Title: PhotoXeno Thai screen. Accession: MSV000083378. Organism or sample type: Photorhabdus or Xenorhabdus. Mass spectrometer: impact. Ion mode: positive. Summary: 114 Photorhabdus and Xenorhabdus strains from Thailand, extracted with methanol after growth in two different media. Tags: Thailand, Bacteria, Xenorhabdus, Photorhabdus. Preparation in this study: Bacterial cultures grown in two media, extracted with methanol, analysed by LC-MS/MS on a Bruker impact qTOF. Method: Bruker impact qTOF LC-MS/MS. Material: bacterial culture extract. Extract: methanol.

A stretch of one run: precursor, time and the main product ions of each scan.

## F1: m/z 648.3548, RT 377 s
#m/z	intensidade
102.0664	7
110.0589	17
124.0804	7
133.0850	35
146.0804	100
147.0842	5
155.0985	8
177.1119	16
199.1256	8
221.1377	9
243.1520	4
326.2427	3
402.2266	10
648.3618	19

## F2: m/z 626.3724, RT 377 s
#m/z	intensidade
124.0802	14
133.0849	100
146.0809	79
147.0812	14
155.0977	21
177.1122	66
199.1262	25
221.1378	34
379.2436	13
398.2519	18
398.7541	21
422.2536	97
422.7578	64
423.2532	20

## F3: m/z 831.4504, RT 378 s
#m/z	intensidade
110.0588	16
131.0690	2
133.0847	16
146.0805	100
147.0844	6
177.1118	5
402.2259	7
422.2545	7
422.7557	3
424.2103	6
425.2125	7
426.2154	2
831.4522	6

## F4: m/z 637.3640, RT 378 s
#m/z	intensidade
110.0592	14
133.0851	32
146.0807	100
147.0823	17
177.1114	16
298.2138	13
326.2444	27
402.2267	9
426.2497	9
439.3257	35
591.6498	10
633.3472	9
635.3440	53
635.6772	54

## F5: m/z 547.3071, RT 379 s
#m/z	intensidade
102.0662	17
133.0854	54
146.0809	29
177.1130	33
326.2440	19
332.6563	65
379.2413	19
398.2552	32
411.2582	17
422.2554	100
422.7562	60
423.2593	24
426.2479	33
545.2874	17

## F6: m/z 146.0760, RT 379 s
#m/z	intensidade
95.0465	13
96.0428	33
98.0565	19
99.0449	12
99.0659	60
100.0743	34
103.0524	100
107.0477	37
110.0592	31
117.0564	17
118.0697	14
131.0605	11
133.9373	17
143.0751	13

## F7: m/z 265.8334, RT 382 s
#m/z	intensidade
119.0856	30
126.1024	24
142.0476	36
147.0529	28
147.0781	27
156.0796	58
157.0854	28
220.0876	38
222.1266	100
239.1539	78
250.1214	36
262.0714	34
263.0739	27
263.1770	23

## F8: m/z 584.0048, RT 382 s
#m/z	intensidade
131.0699	9
133.0852	100
134.0882	11
146.0806	25
155.0990	10
175.0956	7
177.1119	43
199.1262	8
221.1381	12
243.1499	8
265.1652	9
354.2752	8
415.2514	9
584.0109	8

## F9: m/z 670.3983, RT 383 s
#m/z	intensidade
110.0589	16
133.0850	40
146.0806	100
147.0829	9
177.1117	17
268.1517	31
271.0972	9
271.1347	17
326.2432	10
340.2616	12
354.2741	24
355.2803	8
400.2136	7
467.3578	19

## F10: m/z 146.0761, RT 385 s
#m/z	intensidade
96.0437	41
98.0597	21
99.0655	18
100.0754	42
103.0524	32
105.0433	23
107.0478	45
108.0526	13
110.0588	100
111.0425	35
111.0619	40
131.0490	38
132.0546	27
135.1017	13

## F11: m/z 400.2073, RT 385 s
#m/z	intensidade
107.0480	2
110.0589	100
111.0431	9
111.0622	6
119.0846	4
128.0698	6
135.0434	4
146.0805	70
147.0814	8
213.0907	18
214.0942	2
255.1376	10

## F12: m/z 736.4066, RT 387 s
#m/z	intensidade
102.0531	11
102.0662	13
110.0595	25
124.0810	12
133.0849	84
146.0804	92
147.0833	12
155.1008	13
177.1114	48
199.1251	10
221.1382	20
255.1377	10
326.1720	13
736.4117	100

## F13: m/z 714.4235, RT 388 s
#m/z	intensidade
102.0659	6
110.0592	25
124.0811	6
128.0697	5
133.0850	37
146.0807	100
147.0817	14
177.1127	15
221.1374	8
255.1382	10
312.1250	7
326.1716	9
400.2128	7
712.4955	6

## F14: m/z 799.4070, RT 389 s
#m/z	intensidade
110.0592	29
111.0614	2
133.0850	16
146.0806	100
147.0812	13
148.0837	3
166.0893	2
177.1124	6
213.0907	3
255.1383	9
401.1202	2

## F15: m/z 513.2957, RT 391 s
#m/z	intensidade
102.0664	26
124.0801	35
133.0851	100
144.0771	43
146.0933	27
155.0986	27
166.0900	53
177.1120	69
188.1030	50
199.1252	21
210.1163	23
221.1391	24
232.1288	22
254.1424	19

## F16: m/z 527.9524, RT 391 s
#m/z	intensidade
102.0661	24
124.0798	23
133.0851	83
144.0764	35
146.0930	16
155.0985	21
166.0898	43
177.1121	52
188.1033	34
199.1244	15
210.1161	20
221.1378	23
232.1287	16
527.9567	100

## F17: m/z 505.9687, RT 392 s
#m/z	intensidade
102.0663	39
124.0795	38
133.0852	100
134.0878	8
146.0931	22
155.0986	37
168.1067	12
177.1116	67
188.1029	6
199.1249	23
221.1380	33
243.1509	20
265.1644	11
504.2466	5

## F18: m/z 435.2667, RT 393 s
#m/z	intensidade
159.0926	3
188.0704	3
264.1969	2
320.2373	16
320.7377	6
383.7542	4
391.2440	2
404.7620	3
413.2768	100
413.7780	47
414.2802	14
415.2450	3
415.7493	3
435.2697	3

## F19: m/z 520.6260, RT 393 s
#m/z	intensidade
102.0664	36
111.0714	5
124.0797	33
131.0694	6
133.0853	100
134.0882	6
146.0929	26
155.0983	43
168.1059	8
177.1121	70
199.1251	31
221.1381	37
243.1516	16
265.1645	15

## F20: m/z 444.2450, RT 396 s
#m/z	intensidade
150.0906	6
159.0921	5
305.2131	24
305.7146	8
308.1605	6
329.2152	8
368.7290	5
398.2531	98
398.7543	45
399.2563	10
422.2550	100
422.7558	48
423.2548	12
444.2501	9

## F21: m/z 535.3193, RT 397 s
#m/z	intensidade
102.0663	40
117.0905	7
124.0799	37
133.0855	100
146.0929	29
155.0981	48
157.0642	49
168.1065	13
177.1126	77
199.1252	31
221.1378	37
243.1507	25
265.1639	15
411.1047	7

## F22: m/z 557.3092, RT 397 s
#m/z	intensidade
102.0667	16
124.0795	31
133.0853	100
144.0762	42
146.0926	21
155.0985	27
166.0899	44
177.1122	57
188.1031	38
210.1160	25
221.1377	25
232.1292	18
254.1419	17
557.3079	35

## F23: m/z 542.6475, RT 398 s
#m/z	intensidade
102.0663	6
124.0798	9
133.0852	25
146.0928	6
155.0984	7
157.0645	100
158.0681	13
166.0898	10
177.1122	12
276.0683	11
278.0853	9
411.1035	13
522.1348	5
540.1472	23

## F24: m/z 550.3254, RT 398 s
#m/z	intensidade
102.0664	29
117.0905	4
124.0798	33
131.0702	4
133.0852	100
146.0930	24
155.0988	42
168.1071	9
177.1120	75
190.1191	5
199.1248	28
221.1380	45
243.1512	25
265.1642	12

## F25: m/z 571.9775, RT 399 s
#m/z	intensidade
102.0663	27
124.0798	24
133.0852	100
144.0761	49
146.0932	21
155.0989	27
166.0895	45
177.1119	60
188.1034	49
199.1247	19
210.1162	25
221.1384	28
232.1296	19
571.9841	64

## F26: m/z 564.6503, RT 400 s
#m/z	intensidade
102.0663	35
117.0897	5
124.0799	31
133.0851	100
146.0933	20
155.0984	37
168.1071	9
177.1119	66
199.1248	31
221.1384	40
243.1518	24
265.1645	16
309.1913	5
353.2163	5

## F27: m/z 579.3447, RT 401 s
#m/z	intensidade
102.0667	30
124.0797	34
133.0853	100
134.0880	7
146.0930	21
155.0986	43
166.0896	7
168.1069	11
177.1122	70
199.1249	34
221.1383	40
243.1517	21
265.1642	20
309.1912	8

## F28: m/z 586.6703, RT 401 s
#m/z	intensidade
102.0662	21
124.0798	20
133.0853	100
144.0761	39
146.0933	16
155.0987	20
166.0898	43
177.1120	61
188.1026	34
199.1250	15
210.1160	30
221.1381	29
232.1299	21
243.1490	12

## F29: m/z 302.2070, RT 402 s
#m/z	intensidade
95.0596	4
98.9827	42
124.0752	2
129.0700	2
131.0846	2
152.1052	2
159.0831	2
165.1017	2
256.1695	4
260.1644	6
284.2019	2
286.1808	3
300.1712	2
302.2113	100

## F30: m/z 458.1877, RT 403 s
#m/z	intensidade
102.0664	40
111.0706	10
122.0621	6
124.0800	35
133.0854	71
144.0767	19
146.0923	13
151.0382	100
152.0409	10
155.0988	7
166.0894	20
177.1115	21
239.1394	10
458.1919	21

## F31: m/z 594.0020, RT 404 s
#m/z	intensidade
102.0662	27
124.0798	36
131.0692	7
133.0853	100
146.0932	24
155.0983	44
166.0901	6
168.1065	12
177.1119	74
199.1248	28
221.1383	41
243.1516	24
265.1649	19
309.1911	7

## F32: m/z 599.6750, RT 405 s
#m/z	intensidade
102.0666	26
124.0800	28
133.0853	100
144.0762	28
146.0929	27
155.0985	23
166.0904	44
177.1122	56
188.1030	29
199.1257	19
210.1161	24
221.1384	30
232.1300	18
254.1426	20

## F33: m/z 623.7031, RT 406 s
#m/z	intensidade
102.0661	24
124.0798	29
133.0853	100
144.0761	9
146.0930	23
155.0984	34
166.0900	10
168.1064	10
177.1120	67
199.1252	27
221.1384	36
232.1289	8
243.1514	20
265.1644	20

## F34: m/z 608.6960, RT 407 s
#m/z	intensidade
102.0662	29
117.0899	7
124.0796	30
133.0851	100
146.0926	22
155.0980	43
166.0901	7
168.1066	13
177.1116	68
199.1251	37
221.1381	41
243.1510	23
265.1643	16
309.1902	6

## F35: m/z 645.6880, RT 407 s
#m/z	intensidade
102.0661	11
124.0803	11
133.0853	59
144.0761	23
155.0985	12
166.0899	30
177.1120	29
188.1031	21
210.1164	18
221.1386	17
232.1291	13
643.7049	15
644.0418	20
645.6944	100

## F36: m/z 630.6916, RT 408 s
#m/z	intensidade
102.0665	28
124.0799	26
133.0850	100
144.0762	31
146.0930	28
155.0981	22
166.0900	63
177.1122	73
188.1029	52
210.1164	28
221.1390	32
232.1287	17
243.1513	16
630.6851	47

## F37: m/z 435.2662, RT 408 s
#m/z	intensidade
134.0260	4
155.0851	35
156.0894	3
183.0803	100
184.0841	11
304.0997	5
320.2368	4
391.2726	3
413.2764	29
413.7782	17
414.2805	3
418.2652	2
433.2528	2
435.2633	8

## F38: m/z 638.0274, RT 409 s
#m/z	intensidade
102.0663	30
117.0901	8
124.0797	37
133.0851	100
144.0767	9
146.0930	21
155.0982	34
166.0894	7
168.1065	11
177.1117	63
199.1255	31
221.1379	38
243.1516	22
265.1638	17

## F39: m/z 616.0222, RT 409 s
#m/z	intensidade
102.0664	39
103.0378	25
124.0802	31
133.0856	100
144.0769	24
146.0932	27
155.0980	39
166.0899	22
168.1063	21
177.1123	96
221.1371	20
243.1514	25
265.1660	29
616.0154	20

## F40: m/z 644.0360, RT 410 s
#m/z	intensidade
102.0664	24
124.0809	17
133.0853	100
144.0756	27
155.0987	23
166.0903	39
177.1120	56
188.1032	32
199.1250	25
210.1165	23
221.1380	28
232.1294	19
254.1431	17
265.1650	13

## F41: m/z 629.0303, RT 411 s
#m/z	intensidade
102.0665	25
103.0378	15
117.0899	16
124.0792	15
133.0851	100
146.0930	41
155.0978	22
166.0896	15
167.0870	15
177.1119	62
188.1034	20
199.1233	18
210.1166	16
221.1370	17

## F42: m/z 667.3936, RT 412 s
#m/z	intensidade
102.0664	29
124.0797	30
133.0854	100
144.0760	10
146.0928	25
155.0984	43
166.0900	12
168.1064	10
177.1119	71
188.1030	9
199.1253	28
221.1383	38
243.1514	26
265.1644	19

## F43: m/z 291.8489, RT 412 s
#m/z	intensidade
112.0864	28
130.0645	37
130.0985	100
134.0959	25
146.0600	20
159.0914	41
187.1429	36
188.0700	64
225.1697	21
227.1068	27
244.0426	19
278.6898	79
279.1906	34
290.0486	21

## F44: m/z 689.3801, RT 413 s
#m/z	intensidade
124.0796	13
133.0852	87
144.0766	37
155.0987	16
166.0897	40
177.1120	53
188.1035	28
199.1255	12
210.1158	26
221.1379	23
232.1298	16
254.1413	14
687.7345	15
689.3859	100

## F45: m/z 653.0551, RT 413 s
#m/z	intensidade
102.0659	26
117.0895	14
124.0790	34
133.0854	100
134.0873	8
146.0927	20
155.0984	51
168.1077	17
177.1123	82
199.1249	35
221.1386	33
243.1522	20
254.1418	9
265.1646	27

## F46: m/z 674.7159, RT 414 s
#m/z	intensidade
124.0804	25
133.0854	100
144.0760	35
155.0986	28
166.0903	41
177.1118	52
188.1028	45
199.1250	21
210.1176	24
221.1373	30
232.1289	28
254.1417	21
265.1655	22
674.7118	32

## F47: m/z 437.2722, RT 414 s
#m/z	intensidade
155.0848	42
156.0874	6
157.0649	8
183.0804	100
184.0837	19
205.0983	6
213.1605	6
344.2372	11
413.2775	14
413.7800	12
420.2833	6
435.2285	8
435.2683	7
437.2759	82

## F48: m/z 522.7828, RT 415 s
#m/z	intensidade
102.0663	42
124.0799	49
133.0851	100
144.0766	7
146.0929	34
155.0983	38
166.0899	7
168.1064	16
177.1119	64
190.1196	8
199.1251	22
221.1381	28
243.1509	12
265.1644	14

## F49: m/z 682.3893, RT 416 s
#m/z	intensidade
102.0662	24
124.0795	32
133.0851	100
146.0933	31
155.0989	26
177.1122	60
199.1253	38
221.1389	39
243.1515	22
326.2439	62
340.2603	56
439.3279	51
453.3430	62
467.3577	27

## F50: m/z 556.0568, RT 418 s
#m/z	intensidade
102.0663	41
124.0800	39
133.0852	100
144.0762	15
146.0931	29
155.0985	32
166.0901	15
168.1067	14
177.1123	57
199.1253	21
221.1383	27
243.1517	13
265.1649	12
556.0583	15

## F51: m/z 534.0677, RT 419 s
#m/z	intensidade
102.0661	34
119.0854	6
124.0799	43
133.0855	100
146.0929	32
147.0797	28
155.0984	35
168.1072	12
177.1120	65
190.1201	8
199.1250	25
221.1383	25
243.1514	16
265.1647	9

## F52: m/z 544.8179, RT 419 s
#m/z	intensidade
102.0663	37
124.0799	46
133.0854	100
144.0767	5
146.0930	33
155.0984	37
166.0900	6
168.1068	13
177.1121	66
190.1200	7
199.1251	25
221.1387	33
243.1515	14
265.1639	14

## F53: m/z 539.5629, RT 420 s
#m/z	intensidade
102.0663	48
124.0795	61
133.0853	100
144.0762	16
146.0933	34
155.0982	55
166.0895	17
168.1064	24
177.1123	51
188.1028	18
199.1246	26
221.1379	32
243.1518	14
265.1642	19

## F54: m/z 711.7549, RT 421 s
#m/z	intensidade
133.0852	100
155.0979	37
166.0910	37
177.1122	82
199.1246	34
221.1385	39
243.1509	35
285.1493	28
287.1273	28
358.2148	32
450.1870	90
451.1924	32
471.2980	55
485.3135	29

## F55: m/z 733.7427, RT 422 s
#m/z	intensidade
102.0670	14
124.0800	27
133.0854	100
146.0920	15
166.0897	36
177.1121	42
188.1013	14
199.1254	28
221.1377	26
265.1604	15
353.2183	15
450.1880	27
466.1573	18
733.7423	25

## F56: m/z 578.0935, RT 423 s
#m/z	intensidade
102.0663	38
117.0899	8
124.0798	45
133.0852	100
146.0932	32
155.0986	33
166.0896	8
168.1067	17
177.1122	70
190.1195	8
199.1252	25
221.1381	32
243.1511	14
265.1650	15

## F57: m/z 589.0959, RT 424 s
#m/z	intensidade
102.0662	39
117.0903	8
124.0798	44
133.0852	100
144.0765	9
146.0931	32
155.0983	38
166.0903	9
168.1066	16
177.1119	70
199.1251	27
221.1386	31
243.1509	18
265.1642	15

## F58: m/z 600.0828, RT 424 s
#m/z	intensidade
102.0663	35
124.0798	44
133.0853	100
144.0761	10
146.0933	31
155.0985	34
166.0897	12
168.1067	14
177.1121	66
188.1032	9
199.1252	27
221.1384	37
243.1511	17
265.1644	13

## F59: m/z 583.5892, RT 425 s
#m/z	intensidade
102.0664	38
124.0798	48
133.0854	100
144.0764	13
146.0933	30
155.0986	23
166.0901	16
168.1066	14
177.1119	56
188.1029	17
199.1255	24
221.1380	23
243.1509	13
265.1644	15

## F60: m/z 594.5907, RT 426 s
#m/z	intensidade
102.0662	39
124.0799	50
133.0853	100
144.0765	21
146.0929	34
155.0984	33
166.0902	21
168.1069	21
177.1121	69
188.1031	30
199.1252	28
221.1383	36
243.1505	16
265.1644	19
